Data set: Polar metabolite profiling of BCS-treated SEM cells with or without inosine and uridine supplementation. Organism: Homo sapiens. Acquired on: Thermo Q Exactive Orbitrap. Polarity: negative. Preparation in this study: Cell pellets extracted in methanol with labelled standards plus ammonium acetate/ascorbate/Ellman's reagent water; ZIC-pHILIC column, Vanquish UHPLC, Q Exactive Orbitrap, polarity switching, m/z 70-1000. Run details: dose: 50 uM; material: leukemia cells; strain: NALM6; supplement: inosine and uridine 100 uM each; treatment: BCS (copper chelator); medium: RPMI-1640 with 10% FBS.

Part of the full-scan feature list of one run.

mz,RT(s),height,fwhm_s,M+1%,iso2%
313.165,973,2.6e4,10,-,-
350.861,974,4.8e4,87,-,-
151.053,974,3.7e4,51,-,-
196.980,974,3.1e4,17,-,-
417.031,974,2.8e4,23,-,-
330.980,975,3.3e4,62,-,-
187.062,975,3.3e4,82,-,-
284.974,975,3.2e4,25,-,-
189.041,975,2.6e4,22,-,-
222.982,976,3.8e4,7,-,-
112.989,979,1.4e5,11,-,-
394.986,979,7.4e4,25,-,-
175.018,979,5.0e4,19,-,-
238.892,979,3.4e4,10,-,-
369.988,980,2.4e5,17,17,-
168.837,980,4.1e4,68,-,-
236.912,982,5.4e4,118,-,-
196.904,982,3.8e4,102,-,-
398.966,982,2.8e4,7,-,-
89.024,984,7.4e5,12,-,-
176.934,984,3.0e4,34,-,-
134.896,984,2.6e4,58,-,-
172.831,985,3.9e4,48,-,-
430.864,985,2.9e4,49,-,-
281.249,986,2.7e4,54,-,-
339.959,987,2.9e4,8,-,-
224.057,987,2.7e4,50,-,-
100.004,987,2.6e4,21,-,-
425.971,988,3.7e5,17,14,-
158.977,988,3.4e5,19,7,-
328.925,988,1.6e5,142,-,-
129.021,990,1.4e6,7,-,-
401.960,990,1.2e6,19,16,9
484.880,990,2.8e4,31,-,-
406.903,991,1.8e5,104,23,-
74.994,991,5.8e4,64,-,-
292.891,991,5.3e4,69,-,-
399.021,991,4.9e4,19,-,-
136.941,991,2.6e4,50,-,-
314.886,992,7.4e4,136,-,-
170.834,992,6.4e4,55,-,-
118.052,992,3.0e4,11,-,-
341.109,992,2.7e4,35,-,-
250.948,993,1.1e5,108,-,-
210.932,993,7.7e4,71,-,-
283.962,993,6.6e4,43,-,-
312.894,993,3.6e4,121,-,-
329.925,993,3.6e4,33,-,-
394.944,994,4.6e4,18,-,-
197.980,994,3.5e4,24,-,-
398.967,994,3.1e4,6,-,-
222.983,996,2.8e4,24,-,-
175.035,997,4.1e4,28,-,-
414.845,997,4.1e4,59,-,-
189.041,997,2.9e4,25,-,-
383.047,998,3.0e4,35,-,-
282.994,998,2.9e4,15,-,-
129.021,999,1.3e6,39,-,-
357.010,999,3.2e4,23,-,-
176.934,999,2.7e4,46,-,-
85.004,999,2.6e4,47,-,-
89.024,1001,6.9e5,8,-,-
310.902,1001,6.1e4,63,-,-
175.018,1001,5.1e4,31,-,-
169.099,1001,2.6e4,31,-,-
288.909,1002,4.1e4,61,-,-
157.052,1002,2.9e4,33,-,-
208.935,1003,1.8e5,86,-,-
286.912,1003,8.7e4,64,-,-
94.984,1003,2.7e4,15,-,-
134.962,1005,3.9e4,136,-,-
228.000,1007,3.8e4,52,-,-
112.990,1008,1.6e5,35,-,-
286.987,1008,2.8e4,18,-,-
89.024,1009,6.8e5,6,-,-
235.954,1010,4.4e4,27,-,-
313.931,1010,4.4e4,29,-,-
417.031,1011,4.1e4,21,-,-
394.938,1014,5.9e4,15,-,-
175.018,1015,4.5e4,21,-,-
260.873,1016,4.1e4,111,-,-
234.922,1020,3.9e4,52,-,-
163.053,1020,2.7e4,19,-,-
175.018,1025,3.7e4,30,-,-
442.834,1025,2.7e4,15,-,-
258.894,1028,3.4e4,52,-,-
197.980,1038,3.1e4,22,-,-
99.009,1039,4.5e5,5,-,-
143.000,1039,2.0e5,12,-,-
112.990,1041,1.5e5,27,-,-
100.986,1047,4.9e5,23,-,-
